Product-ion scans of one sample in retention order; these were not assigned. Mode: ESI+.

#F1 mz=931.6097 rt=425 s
mz: [98.999, 107.082, 109.097, 123.043, 142.022, 155.004, 184.069, 198.042, 223.217, 247.129, 268.283, 271.926, 294.303, 295.305, 312.313, 313.321, 325.359, 337.967, 341.290, 367.303, 379.014, 392.275, 393.290, 423.265, 448.302, 449.313, 465.207, 466.220, 466.310, 467.315, 468.320, 479.251, 482.299, 504.344, 608.944, 632.516]
intensity: [22, 23, 21, 22, 42, 43, 118, 29, 22, 22, 24, 23, 245, 56, 132, 28, 25, 20, 40, 22, 24, 59, 24, 51, 124, 34, 22, 36, 999, 237, 49, 20, 30, 20, 22, 20]

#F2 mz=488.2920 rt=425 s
mz: [135.076, 136.925, 154.938, 161.148, 168.951, 169.021, 172.947, 176.986, 184.067, 186.924, 192.956, 194.996, 213.089, 223.978, 231.073, 235.092, 235.754, 294.308, 300.156, 314.871, 320.320, 341.293, 355.198, 395.804, 427.248, 428.248, 429.254, 445.250, 446.254, 447.271, 447.338, 458.178, 461.216, 478.305, 485.266, 488.295]
intensity: [84, 86, 101, 84, 108, 93, 88, 566, 169, 91, 84, 151, 96, 91, 84, 95, 108, 157, 86, 111, 92, 90, 86, 90, 107, 140, 90, 999, 229, 103, 99, 90, 109, 133, 142, 170]

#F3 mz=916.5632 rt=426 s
mz: [104.104, 171.111, 184.067, 198.046, 225.163, 262.081, 262.136, 285.040, 294.305, 295.310, 312.312, 312.356, 314.316, 322.008, 326.971, 373.189, 448.297, 449.301, 450.314, 465.702, 466.310, 466.382, 467.311, 468.315, 476.743, 479.320, 519.971, 527.307, 575.317, 577.495, 579.137, 629.330, 636.371, 660.206, 677.019, 763.145]
intensity: [31, 31, 182, 31, 32, 32, 29, 29, 192, 53, 153, 32, 39, 32, 32, 39, 148, 67, 31, 35, 999, 62, 359, 52, 34, 39, 33, 30, 33, 52, 29, 33, 29, 30, 31, 33]

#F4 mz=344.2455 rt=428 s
mz: [99.024, 104.047, 109.100, 111.084, 115.072, 116.048, 121.061, 123.110, 135.112, 136.925, 145.026, 147.121, 151.128, 180.956, 187.030, 187.068, 187.928, 195.055, 213.212, 217.055, 218.092, 240.257, 241.258, 255.200, 257.096, 281.217, 282.330, 283.251, 283.315, 284.254, 285.261, 298.242, 301.150, 312.194, 342.320, 344.246]
intensity: [29, 25, 24, 34, 28, 24, 28, 23, 25, 25, 26, 25, 23, 26, 23, 23, 27, 25, 24, 23, 29, 130, 57, 36, 26, 26, 28, 999, 26, 201, 92, 95, 24, 33, 59, 73]

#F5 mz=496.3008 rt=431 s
mz: [112.989, 123.844, 124.997, 133.075, 136.923, 154.997, 161.086, 166.164, 169.015, 173.067, 184.059, 195.049, 216.049, 247.057, 258.093, 261.239, 284.024, 291.136, 296.102, 302.989, 313.255, 324.302, 325.308, 326.869, 327.271, 339.871, 342.040, 351.173, 355.295, 355.358, 356.297, 357.303, 413.292, 428.127, 463.717, 478.380]
intensity: [35, 32, 30, 30, 46, 68, 38, 34, 73, 34, 267, 34, 40, 32, 33, 33, 30, 30, 34, 32, 36, 141, 48, 30, 42, 33, 33, 33, 999, 37, 239, 33, 73, 34, 33, 35]

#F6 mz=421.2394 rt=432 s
mz: [109.090, 112.991, 121.093, 123.035, 124.991, 135.104, 137.036, 149.102, 151.138, 152.113, 154.120, 154.998, 156.002, 159.933, 169.014, 169.041, 170.016, 171.023, 171.062, 182.048, 184.057, 214.266, 261.091, 265.236, 284.919, 292.280, 300.227, 304.940, 321.185, 337.179, 339.195, 340.199, 343.171, 351.002, 378.157, 419.243]
intensity: [50, 617, 64, 38, 59, 73, 44, 47, 67, 38, 39, 390, 55, 43, 999, 101, 38, 49, 40, 49, 65, 42, 43, 80, 43, 40, 40, 43, 52, 54, 127, 49, 44, 43, 67, 216]

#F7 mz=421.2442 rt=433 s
mz: [95.041, 95.079, 97.095, 98.978, 99.942, 107.082, 112.993, 114.934, 118.988, 124.992, 135.108, 136.921, 151.067, 153.052, 155.001, 156.006, 157.097, 167.136, 169.016, 180.942, 184.060, 186.014, 226.115, 265.235, 295.173, 313.186, 314.194, 321.192, 321.252, 339.202, 343.168, 357.215, 377.157, 378.159, 383.113, 419.251]
intensity: [39, 65, 43, 242, 43, 47, 858, 46, 42, 41, 102, 40, 44, 42, 441, 46, 44, 47, 999, 47, 70, 42, 43, 65, 70, 88, 40, 131, 45, 79, 85, 80, 84, 60, 41, 313]

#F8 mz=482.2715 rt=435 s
mz: [97.057, 112.036, 121.089, 125.140, 137.046, 147.993, 154.987, 156.965, 162.997, 163.090, 173.003, 179.090, 184.053, 184.077, 204.965, 207.076, 216.044, 228.858, 231.107, 262.968, 265.229, 273.941, 308.317, 310.275, 311.282, 321.173, 330.169, 339.251, 341.085, 341.268, 342.272, 343.267, 360.951, 361.310, 437.076, 479.279]
intensity: [82, 79, 69, 71, 71, 70, 114, 69, 78, 68, 78, 116, 128, 75, 70, 82, 76, 70, 74, 81, 150, 70, 84, 172, 133, 77, 79, 155, 87, 999, 274, 104, 68, 84, 79, 74]

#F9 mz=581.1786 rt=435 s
mz: [91.045, 113.049, 116.035, 141.039, 147.100, 148.109, 163.097, 177.079, 180.094, 180.999, 184.057, 193.101, 217.134, 218.146, 219.151, 231.053, 239.019, 260.140, 321.205, 334.147, 341.268, 346.136, 347.146, 393.044, 394.042, 439.294, 440.299, 465.183, 477.179, 501.316, 502.321, 507.305, 525.124, 526.132, 579.286, 581.179]
intensity: [75, 76, 81, 125, 159, 74, 110, 115, 141, 72, 336, 108, 190, 88, 193, 96, 147, 247, 93, 104, 212, 312, 146, 533, 185, 262, 109, 172, 79, 222, 103, 77, 340, 143, 94, 999]

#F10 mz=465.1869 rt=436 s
mz: [75.895, 124.986, 161.082, 184.056, 191.987, 199.005, 233.059, 235.003, 253.030, 280.945, 288.971, 294.284, 294.332, 295.291, 295.344, 297.898, 298.955, 309.084, 310.095, 312.291, 315.372, 323.076, 353.077, 379.123, 392.250, 405.304, 409.131, 409.279, 410.129, 417.239, 418.292, 431.294, 456.553, 463.173, 463.255, 465.187]
intensity: [16, 17, 39, 22, 14, 16, 16, 14, 24, 15, 14, 119, 18, 36, 22, 14, 22, 42, 25, 34, 13, 19, 24, 26, 14, 15, 230, 15, 41, 17, 15, 14, 15, 20, 39, 999]

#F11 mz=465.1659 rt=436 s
mz: [98.969, 132.049, 132.147, 141.071, 151.019, 161.071, 169.001, 174.117, 178.129, 184.048, 193.098, 204.017, 210.938, 211.093, 213.906, 233.098, 234.036, 246.956, 253.021, 263.104, 277.107, 294.271, 295.275, 302.035, 309.076, 310.081, 312.280, 337.113, 353.061, 389.137, 409.112, 410.113, 411.115, 463.143, 463.227, 465.166]
intensity: [16, 13, 12, 14, 12, 28, 27, 14, 14, 24, 15, 15, 12, 12, 13, 15, 13, 13, 21, 14, 16, 69, 34, 12, 53, 18, 36, 18, 17, 13, 216, 63, 38, 33, 28, 999]

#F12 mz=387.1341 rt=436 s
mz: [99.031, 105.060, 119.067, 120.073, 131.050, 135.059, 135.079, 145.039, 154.918, 155.815, 174.989, 175.992, 178.002, 184.043, 188.901, 190.933, 205.007, 206.941, 217.125, 223.034, 227.012, 228.006, 231.043, 233.119, 249.985, 250.065, 261.977, 268.969, 275.023, 275.069, 296.250, 311.297, 331.080, 332.082, 345.134, 385.178]
intensity: [69, 72, 234, 71, 72, 79, 84, 82, 70, 77, 999, 175, 88, 107, 69, 93, 75, 73, 75, 70, 173, 73, 237, 73, 71, 81, 72, 73, 171, 89, 75, 79, 759, 204, 107, 82]

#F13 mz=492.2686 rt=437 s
mz: [115.026, 142.005, 153.834, 154.987, 184.048, 198.026, 224.994, 227.026, 249.867, 281.202, 320.282, 320.368, 321.286, 322.288, 332.084, 338.289, 339.293, 342.124, 355.266, 355.952, 356.740, 385.151, 388.136, 418.243, 474.257, 476.267, 492.267]
intensity: [22, 20, 20, 79, 59, 37, 22, 27, 23, 21, 999, 21, 186, 23, 32, 275, 61, 34, 28, 20, 25, 23, 35, 69, 54, 21, 129]

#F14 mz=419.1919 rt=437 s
mz: [94.978, 95.071, 98.968, 109.084, 112.981, 121.083, 129.040, 133.087, 135.098, 136.908, 140.930, 142.074, 149.002, 149.110, 151.126, 154.987, 155.013, 155.989, 159.104, 169.001, 173.001, 180.998, 184.048, 211.087, 223.010, 233.034, 247.205, 255.131, 265.212, 267.234, 321.159, 337.155, 339.168, 354.144, 361.214, 417.233]
intensity: [53, 85, 320, 138, 145, 111, 55, 78, 150, 90, 54, 58, 55, 112, 61, 999, 56, 61, 62, 399, 79, 67, 75, 58, 59, 56, 129, 53, 147, 55, 172, 78, 112, 61, 105, 60]

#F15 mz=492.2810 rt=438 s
mz: [97.050, 98.971, 107.081, 110.084, 151.131, 154.995, 160.028, 168.941, 173.000, 184.051, 193.139, 211.219, 212.968, 228.132, 245.014, 277.253, 311.144, 320.291, 320.346, 321.295, 322.299, 331.089, 332.087, 338.225, 338.298, 338.360, 339.302, 350.117, 351.386, 364.217, 366.037, 390.991, 400.170, 418.255, 474.269, 492.280]
intensity: [50, 52, 63, 47, 56, 136, 54, 50, 66, 108, 56, 56, 47, 53, 58, 49, 53, 999, 60, 315, 63, 90, 59, 48, 424, 48, 60, 55, 51, 50, 52, 52, 49, 88, 94, 135]

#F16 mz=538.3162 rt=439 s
mz: [93.056, 104.095, 105.096, 124.984, 125.006, 139.059, 153.074, 162.999, 165.032, 166.044, 184.050, 185.051, 201.106, 204.008, 238.079, 240.915, 245.997, 258.073, 295.150, 297.223, 310.184, 321.131, 339.176, 349.782, 353.180, 355.273, 371.250, 478.268, 480.276, 489.778, 504.264, 506.293, 520.307, 521.035, 535.314, 538.314]
intensity: [25, 139, 27, 109, 25, 27, 26, 31, 27, 92, 999, 53, 26, 27, 28, 27, 25, 42, 26, 32, 26, 24, 35, 24, 24, 42, 25, 92, 24, 25, 35, 28, 102, 31, 28, 117]

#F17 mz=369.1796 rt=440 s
mz: [91.047, 103.049, 104.055, 105.064, 107.077, 108.081, 117.061, 119.077, 120.081, 133.055, 135.072, 144.083, 156.082, 159.105, 171.106]
intensity: [43, 42, 35, 40, 128, 31, 50, 999, 85, 122, 107, 22, 20, 87, 21]

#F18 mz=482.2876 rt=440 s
mz: [98.975, 107.089, 119.076, 123.105, 125.051, 136.914, 137.090, 142.019, 154.987, 170.071, 175.090, 183.050, 200.987, 216.055, 239.115, 241.108, 252.132, 308.308, 309.311, 310.287, 311.326, 322.182, 335.151, 338.309, 339.265, 341.280, 342.283, 343.279, 361.151, 366.144, 369.176, 379.161, 397.159, 445.928, 478.296, 479.289]
intensity: [52, 54, 95, 52, 55, 250, 50, 50, 50, 50, 52, 54, 50, 97, 55, 51, 51, 62, 83, 165, 58, 52, 50, 52, 81, 999, 142, 77, 65, 53, 53, 59, 90, 63, 65, 76]

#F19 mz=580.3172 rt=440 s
mz: [99.037, 100.042, 115.027, 123.109, 142.077, 144.054, 171.982, 173.069, 174.069, 184.062, 189.063, 209.015, 211.089, 249.236, 267.249, 294.300, 294.351, 295.173, 301.121, 307.281, 310.289, 339.195, 343.204, 371.140, 385.678, 392.263, 395.286, 396.291, 437.278, 439.309, 440.312, 441.314, 456.972, 459.218, 479.308, 577.373]
intensity: [63, 72, 47, 77, 72, 44, 42, 75, 98, 88, 51, 47, 66, 83, 65, 47, 46, 70, 105, 69, 66, 57, 44, 42, 49, 72, 117, 54, 42, 999, 298, 50, 44, 48, 46, 76]

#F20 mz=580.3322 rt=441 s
mz: [97.872, 98.063, 99.039, 110.093, 119.082, 133.060, 139.035, 150.014, 153.050, 153.084, 173.073, 180.042, 184.067, 185.070, 185.124, 205.151, 209.068, 211.093, 218.086, 219.068, 237.140, 260.935, 267.254, 301.126, 310.295, 338.147, 341.285, 359.920, 371.165, 393.255, 395.298, 439.322, 440.325, 441.324, 478.307, 577.380]
intensity: [40, 40, 105, 59, 41, 127, 43, 39, 49, 42, 161, 52, 124, 79, 40, 46, 52, 71, 49, 58, 44, 39, 88, 89, 47, 42, 100, 43, 49, 50, 116, 999, 282, 114, 45, 64]

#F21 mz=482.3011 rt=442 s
mz: [97.100, 119.079, 123.035, 136.080, 136.917, 137.055, 149.131, 155.006, 159.101, 175.906, 190.933, 200.911, 240.177, 253.024, 264.071, 267.258, 280.180, 308.318, 309.317, 310.299, 326.329, 327.342, 328.973, 339.274, 340.278, 341.289, 342.291, 342.857, 361.152, 371.280, 397.183, 406.314, 450.266, 462.325, 463.248, 479.310]
intensity: [67, 292, 62, 76, 223, 62, 69, 91, 66, 74, 66, 74, 69, 68, 68, 67, 70, 302, 139, 272, 93, 63, 68, 109, 140, 999, 242, 66, 99, 67, 137, 69, 66, 89, 82, 79]

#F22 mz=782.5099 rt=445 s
mz: [124.990, 146.973, 184.061, 185.066, 577.486, 599.459, 600.464, 723.435, 735.349, 782.513]
intensity: [22, 127, 999, 49, 27, 28, 30, 73, 22, 57]

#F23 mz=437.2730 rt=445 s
mz: [93.065, 94.983, 95.081, 98.980, 112.991, 113.012, 119.079, 139.013, 140.091, 150.117, 150.998, 154.998, 156.894, 165.073, 169.014, 169.042, 170.012, 181.013, 181.999, 184.062, 198.022, 198.953, 210.174, 231.048, 239.190, 267.134, 294.970, 321.216, 327.266, 329.197, 342.288, 355.153, 357.135, 363.792, 369.197, 435.298]
intensity: [74, 80, 71, 72, 999, 116, 76, 90, 75, 72, 76, 277, 76, 115, 273, 71, 71, 96, 84, 109, 71, 76, 77, 84, 71, 85, 74, 75, 116, 71, 73, 83, 71, 73, 107, 92]

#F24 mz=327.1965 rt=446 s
mz: [95.074, 109.088, 113.032, 114.096, 124.985, 130.986, 133.085, 135.104, 155.074, 157.079, 179.121, 181.103, 195.158, 197.075, 206.012, 207.103, 209.100, 210.945, 212.860, 213.107, 215.890, 217.027, 219.194, 234.910, 235.138, 235.869, 238.733, 240.848, 243.874, 253.139, 255.138, 269.041, 282.214, 283.250, 310.277, 327.199]
intensity: [86, 93, 108, 112, 117, 101, 175, 86, 133, 105, 94, 114, 91, 100, 93, 86, 101, 101, 89, 96, 110, 91, 107, 87, 94, 149, 87, 84, 112, 93, 87, 91, 117, 94, 128, 999]

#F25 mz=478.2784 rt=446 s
mz: [93.060, 102.055, 107.077, 113.051, 149.118, 154.993, 161.117, 184.052, 187.038, 189.140, 190.951, 193.031, 205.185, 212.898, 233.131, 235.120, 238.041, 257.053, 283.146, 308.259, 308.301, 309.310, 329.139, 329.258, 332.193, 339.254, 341.270, 365.270, 366.270, 401.653, 434.195, 454.256, 455.935, 462.279, 476.195, 478.277]
intensity: [229, 247, 415, 218, 229, 229, 226, 616, 247, 226, 268, 236, 229, 226, 265, 283, 236, 279, 240, 286, 294, 412, 233, 233, 229, 999, 913, 261, 301, 247, 329, 326, 226, 229, 226, 566]

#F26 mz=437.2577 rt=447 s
mz: [96.082, 98.973, 109.088, 110.076, 111.879, 112.989, 113.091, 113.992, 114.990, 119.111, 123.104, 139.002, 140.053, 150.966, 154.994, 161.117, 165.072, 166.870, 167.016, 168.081, 169.010, 170.014, 170.977, 173.018, 184.056, 185.993, 190.979, 192.937, 240.075, 258.023, 286.248, 337.207, 341.268, 355.130, 419.313, 435.267]
intensity: [50, 79, 110, 37, 37, 986, 38, 37, 50, 37, 54, 42, 85, 40, 75, 69, 42, 41, 47, 38, 999, 67, 39, 39, 59, 37, 43, 38, 39, 38, 38, 37, 119, 48, 42, 48]

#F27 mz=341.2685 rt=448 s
mz: [95.074, 108.029, 109.085, 117.057, 118.907, 122.093, 123.072, 135.103, 137.046, 146.094, 151.097, 153.070, 157.085, 163.000, 173.119, 177.144, 187.955, 189.137, 192.972, 203.009, 221.036, 229.050, 237.131, 240.236, 242.014, 258.053, 265.226, 269.118, 283.232, 283.297, 284.239, 285.246, 295.963, 298.200, 298.236, 341.265]
intensity: [56, 57, 60, 69, 62, 69, 59, 75, 59, 59, 75, 66, 60, 61, 107, 58, 59, 57, 67, 59, 77, 58, 80, 88, 72, 73, 62, 66, 999, 90, 248, 61, 62, 68, 72, 124]

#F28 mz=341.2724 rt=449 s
mz: [105.023, 107.076, 108.037, 109.087, 114.079, 123.108, 123.906, 124.986, 125.083, 135.068, 135.105, 137.940, 142.146, 156.057, 159.061, 163.006, 178.118, 186.122, 192.939, 199.046, 209.094, 211.113, 215.129, 229.198, 235.225, 257.131, 273.870, 278.275, 278.952, 281.271, 283.236, 284.240, 285.252, 316.891, 322.238, 341.273]
intensity: [92, 93, 144, 87, 99, 105, 96, 88, 169, 78, 96, 106, 81, 88, 89, 81, 96, 113, 81, 81, 81, 81, 93, 87, 78, 85, 93, 93, 84, 89, 999, 186, 247, 102, 134, 389]

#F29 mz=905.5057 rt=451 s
mz: [112.990, 169.012, 170.016, 184.059, 187.021, 267.246, 341.276, 342.279, 343.282, 435.250, 436.252]
intensity: [84, 999, 42, 21, 86, 20, 912, 183, 36, 339, 68]

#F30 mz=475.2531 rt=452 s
mz: [95.080, 107.086, 109.096, 111.111, 112.995, 134.974, 136.978, 150.938, 168.948, 176.982, 191.001, 209.008, 210.009, 224.974, 237.740, 242.980, 248.917, 262.918, 267.259, 280.936, 285.263, 298.942, 318.948, 337.253, 341.286, 342.291, 343.289, 354.966, 363.263, 364.272, 381.274, 382.278, 383.288, 443.226, 457.243, 475.253]
intensity: [14, 12, 17, 10, 13, 217, 13, 23, 14, 24, 10, 100, 10, 17, 9, 9, 9, 9, 9, 13, 11, 13, 14, 14, 384, 92, 22, 12, 15, 11, 59, 16, 9, 38, 54, 999]

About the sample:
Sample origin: Homo sapiens
Acquired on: maXis
Study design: Human gastrointestinal mucosal biopsies and stool were profiled by untargeted LC-MS metabolomics. Aqueous and organic extraction fractions were measured separately.
Sample: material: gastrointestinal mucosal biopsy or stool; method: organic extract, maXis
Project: Human dataset
Tags: Human, Gastrointestinal tract
